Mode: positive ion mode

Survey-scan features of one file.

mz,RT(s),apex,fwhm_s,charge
538.521,871,2.6e1,5,-
620.606,871,2.2e1,4,-
494.461,872,2.9e1,14,-
469.454,872,1.8e1,3,-
470.471,872,1.8e1,5,-
521.486,872,1.7e1,4,-
476.419,872,1.6e1,8,-
493.441,872,1.3e1,3,-
690.691,872,1.2e1,3,-
101.005,872,1.2e1,9,-
548.523,872,2.0e1,4,-
438.395,872,1.4e1,6,-
552.547,873,2.9e1,12,-
165.986,873,1.9e1,12,-
609.604,873,1.4e1,7,-
658.644,873,1.2e1,4,-
594.587,873,2.7e1,10,-
138.973,873,2.3e1,8,-
525.518,873,1.3e1,7,-
145.955,874,3.7e1,42,-
142.990,874,2.6e1,5,-
560.518,874,1.9e1,5,-
646.595,874,1.9e1,5,-
456.452,874,1.5e1,8,-
483.462,874,1.1e1,5,-
632.623,874,1.8e1,4,-
520.481,875,3.0e1,3,-
534.504,875,2.7e1,6,-
524.527,875,2.5e1,3,-
582.590,875,2.4e1,7,-
638.638,875,1.6e1,4,-
154.966,875,1.5e1,15,-
311.256,875,3.0e1,3,-
596.598,875,2.1e1,4,-
140.994,876,6.3e1,62,-
648.629,876,2.1e1,4,1
556.492,876,1.4e1,3,-
554.554,876,2.8e1,4,-
241.882,876,2.3e1,8,-
482.458,877,3.5e1,4,-
562.529,877,2.5e1,16,-
528.539,877,1.3e1,9,-
465.257,877,7.1e1,13,1
100.010,877,2.3e1,11,-
579.558,877,1.9e1,11,-
141.976,878,5.4e1,4,-
618.584,878,3.0e1,6,-
524.516,878,2.7e1,3,-
619.605,878,1.4e1,4,-
514.515,878,1.1e1,3,-
520.479,878,3.0e1,2,-
144.981,878,2.4e1,5,-
632.613,878,2.2e1,3,-
137.969,878,1.3e1,3,-
145.960,879,3.2e1,4,-
466.433,879,3.1e1,11,-
245.882,879,3.0e1,10,-
630.593,879,2.2e1,3,-
565.540,879,1.9e1,4,-
478.428,879,1.8e1,5,-
518.463,879,3.2e1,6,-
480.453,879,3.1e1,3,-
186.981,879,3.1e1,3,-
143.961,880,6.8e1,5,-
536.522,880,2.7e1,7,-
506.249,880,2.0e1,3,-
622.625,880,2.8e1,3,-
644.608,880,2.4e1,5,-
588.546,880,1.8e1,7,-
566.547,881,4.0e1,6,-
538.525,881,3.3e1,3,-
606.594,881,3.2e1,5,-
137.964,881,2.3e1,7,-
522.497,881,5.0e1,9,-
637.299,881,5.0e1,4,-
610.610,881,2.5e1,7,-
489.420,881,1.1e1,5,-
510.497,882,3.8e1,5,-
554.559,882,3.0e1,3,-
672.621,882,2.0e1,3,-
658.628,882,1.9e1,8,-
600.561,882,1.4e1,5,-
661.652,882,1.3e1,4,-
480.446,882,4.6e1,5,-
550.534,882,3.3e1,3,-
466.437,882,2.7e1,4,-
602.562,882,2.3e1,3,-
483.453,882,1.5e1,4,-
469.450,882,1.4e1,5,-
594.600,883,3.6e1,9,-
576.538,883,2.7e1,4,-
504.456,883,2.3e1,3,-
498.496,883,2.2e1,5,-
567.561,883,1.5e1,4,-
578.552,883,3.4e1,5,-
311.253,883,3.4e1,9,1
590.557,883,3.1e1,3,-
572.509,883,1.9e1,5,-
448.256,883,1.8e1,4,-
542.451,883,1.4e1,5,-
607.590,883,1.3e1,3,-
525.507,884,1.8e1,4,-
526.533,884,2.6e1,7,-
270.094,884,1.9e1,4,-
466.254,884,1.9e1,5,-
565.535,884,1.9e1,5,-
511.500,884,1.8e1,9,-
186.978,885,4.5e1,11,-
508.476,885,4.2e1,7,-
284.909,885,2.6e1,3,-
144.986,885,2.4e1,10,-
138.975,885,2.1e1,5,-
550.523,885,3.9e1,2,-
586.528,885,2.0e1,4,-
142.988,885,2.0e1,7,-
183.959,885,1.5e1,4,-
676.663,885,1.3e1,5,-
223.989,886,4.9e1,5,-
507.469,886,1.9e1,4,-
507.271,886,1.9e1,6,-
605.568,886,1.8e1,7,-
575.516,886,1.4e1,10,-
113.966,886,1.1e1,8,-
608.611,886,2.6e1,3,-
270.088,886,2.1e1,3,-
532.485,887,3.4e1,3,-
245.883,887,3.1e1,3,-
636.639,887,2.5e1,4,-
595.595,887,2.5e1,2,-
448.249,887,1.9e1,6,-
183.968,887,1.5e1,4,-
605.582,887,1.3e1,3,-
662.638,887,2.5e1,6,-
484.491,887,2.2e1,4,-
490.434,887,2.2e1,6,-
450.401,887,1.3e1,3,-
569.590,887,1.1e1,4,-
646.627,888,2.6e1,2,-
244.885,888,1.8e1,11,-
101.505,888,1.5e1,6,-
125.970,888,1.4e1,4,-
468.457,888,4.3e1,7,-
540.533,888,3.5e1,6,-
491.437,888,1.2e1,5,-
522.503,889,4.7e1,5,-
660.634,889,2.5e1,5,-
544.482,889,2.1e1,9,-
616.575,889,2.0e1,2,-
647.640,889,1.5e1,4,-
114.014,889,1.4e1,12,-
508.485,889,5.3e1,11,-
564.548,889,3.9e1,14,-
642.584,889,1.9e1,4,-
716.703,889,1.1e1,4,-
565.542,890,2.5e1,7,-
141.957,890,2.2e1,2,-
638.631,890,1.8e1,4,-
567.571,890,1.4e1,5,-
442.429,890,1.4e1,3,-
453.786,890,1.3e1,8,-
478.438,891,2.1e1,5,-
507.471,891,2.0e1,3,-
649.617,891,1.7e1,5,-
702.667,891,1.5e1,8,-
531.366,891,1.2e1,3,-
696.635,891,1.1e1,3,-
141.982,891,5.6e1,9,-
223.989,891,5.3e1,3,-
606.589,891,4.1e1,9,-
576.547,891,4.1e1,8,-
115.966,891,3.1e1,15,-
165.989,891,2.6e1,6,-
542.457,891,1.9e1,3,-
256.918,891,1.5e1,4,-
413.286,891,1.4e1,3,-
524.507,892,3.9e1,7,-
607.593,892,2.9e1,10,-
146.983,892,1.5e1,5,-
677.662,892,1.1e1,5,-
520.477,892,5.5e1,7,-
580.570,892,4.1e1,3,-
498.492,892,2.6e1,6,-
505.454,892,2.1e1,5,-
619.592,892,1.7e1,6,-
538.525,893,5.3e1,9,-
590.559,893,3.8e1,4,-
648.631,893,2.7e1,8,-
651.639,893,1.8e1,6,-
547.502,893,1.7e1,11,-
490.433,893,1.7e1,4,-
452.417,893,1.6e1,7,-
476.425,893,1.6e1,6,-
282.277,893,4.7e1,5,-
558.500,893,3.2e1,5,-
624.645,893,3.1e1,4,-
509.482,893,2.7e1,4,-
579.563,893,2.3e1,4,-
533.491,893,2.2e1,8,-
621.610,893,2.0e1,8,-
690.697,893,1.4e1,2,-
